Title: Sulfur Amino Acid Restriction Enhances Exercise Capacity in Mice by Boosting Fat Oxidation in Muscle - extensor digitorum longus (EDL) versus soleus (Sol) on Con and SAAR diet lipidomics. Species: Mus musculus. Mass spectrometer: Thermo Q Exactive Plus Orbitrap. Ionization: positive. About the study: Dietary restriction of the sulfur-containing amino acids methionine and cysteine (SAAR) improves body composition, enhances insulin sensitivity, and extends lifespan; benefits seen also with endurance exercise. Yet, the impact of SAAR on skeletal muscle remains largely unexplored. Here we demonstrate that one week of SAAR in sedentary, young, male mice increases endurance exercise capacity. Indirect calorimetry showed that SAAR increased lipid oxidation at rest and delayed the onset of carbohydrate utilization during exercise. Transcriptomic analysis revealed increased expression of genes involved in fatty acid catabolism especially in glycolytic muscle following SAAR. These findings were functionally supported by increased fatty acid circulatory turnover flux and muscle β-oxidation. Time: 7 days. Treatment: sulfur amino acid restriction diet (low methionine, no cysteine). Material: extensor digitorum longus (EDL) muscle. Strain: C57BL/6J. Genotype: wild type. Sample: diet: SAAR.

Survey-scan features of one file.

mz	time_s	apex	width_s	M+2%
792.587	867	1.2e7	24	-
822.600	867	3.1e6	12	17
519.441	869	6.8e6	8	6
778.537	869	6.8e6	12	13
745.623	869	3.7e6	12	11
536.467	869	2.5e6	8	8
748.528	870	1.4e8	11	12
685.624	870	1.6e7	18	-
770.508	870	3.9e6	11	12
580.603	870	2.8e6	8	9
687.630	870	1.9e6	72	-
418.367	871	5.2e7	8	4
391.284	871	7.2e6	12	3
338.341	871	5.9e6	12	3
440.349	871	2.8e6	8	-
531.408	871	2.7e6	12	7
517.473	871	2.4e6	8	7
641.303	871	2.1e6	12	-
660.308	873	9.4e7	8	4
677.334	873	3.1e7	8	4
682.290	873	2.3e7	8	4
720.365	873	4.6e6	8	6
794.603	873	2.5e6	14	13
723.601	873	2.5e6	11	11
724.527	874	8.5e6	10	10
686.627	874	8.0e6	17	-
748.583	874	3.2e6	19	13
700.527	874	2.8e6	10	9
718.538	876	5.1e6	11	9
856.581	877	1.6e7	12	15
834.601	878	4.3e8	12	16
786.601	878	1.3e8	18	14
774.544	878	2.9e7	12	12
718.574	878	5.3e6	12	7
810.601	883	1.0e8	12	-
813.609	883	2.6e6	8	-
751.547	884	7.7e6	11	5
774.601	887	9.7e6	14	13
860.616	888	2.6e6	12	-
744.590	891	4.5e6	12	-
814.535	891	4.4e6	21	-
792.555	892	3.0e8	14	14
837.618	892	3.0e7	12	5
746.606	892	9.4e6	12	11
651.535	892	2.2e6	12	11
762.544	894	2.7e6	19	12
610.184	895	4.4e7	11	39
463.332	895	1.9e7	11	4
759.638	895	1.2e7	12	13
607.391	895	4.5e6	10	9
815.538	895	2.1e6	21	-
768.554	896	2.9e7	12	12
744.554	896	1.2e7	14	13
812.616	901	2.8e7	11	14
762.601	901	2.7e7	13	13
669.334	901	1.7e7	11	4
818.569	901	4.3e6	11	-
537.536	903	9.3e6	11	6
848.616	903	7.5e6	11	15
818.605	903	6.3e6	11	-
800.615	903	2.5e6	17	14
785.654	905	2.3e6	21	12
702.544	906	1.0e7	11	9
795.572	906	8.2e6	10	-
774.318	906	4.7e6	11	5
800.723	909	4.7e6	33	-
547.346	909	3.3e6	10	7
662.572	909	1.9e6	8	-
746.677	909	1.8e6	35	-
563.467	910	1.6e7	11	8
820.621	910	2.4e6	15	-
650.572	910	2.1e6	11	9
636.556	910	1.9e6	10	9
784.729	910	1.9e6	33	-
788.617	912	9.1e7	14	13
770.571	912	2.8e6	10	12
728.559	915	8.3e6	14	10
811.668	916	1.2e7	13	14
806.569	916	1.0e7	15	13
702.622	917	2.1e7	56	-
681.650	917	8.2e6	76	-
531.408	917	2.5e6	49	-
776.560	919	7.3e7	13	-
838.632	919	6.2e6	10	15
608.525	919	3.1e6	13	9
798.540	920	4.7e6	14	-
773.654	920	2.5e6	10	12
547.472	922	8.0e6	10	8
564.499	922	4.2e6	10	8
758.714	922	2.3e6	33	15
814.632	923	9.0e6	13	13
752.559	923	7.4e6	11	12
788.723	923	6.5e6	31	15
774.709	923	4.5e6	33	13
772.730	923	3.6e6	31	15
802.740	923	2.8e6	28	16
759.672	923	1.9e6	35	14
746.570	924	4.9e6	11	11
684.204	926	4.4e7	10	52
665.656	927	4.2e6	40	-
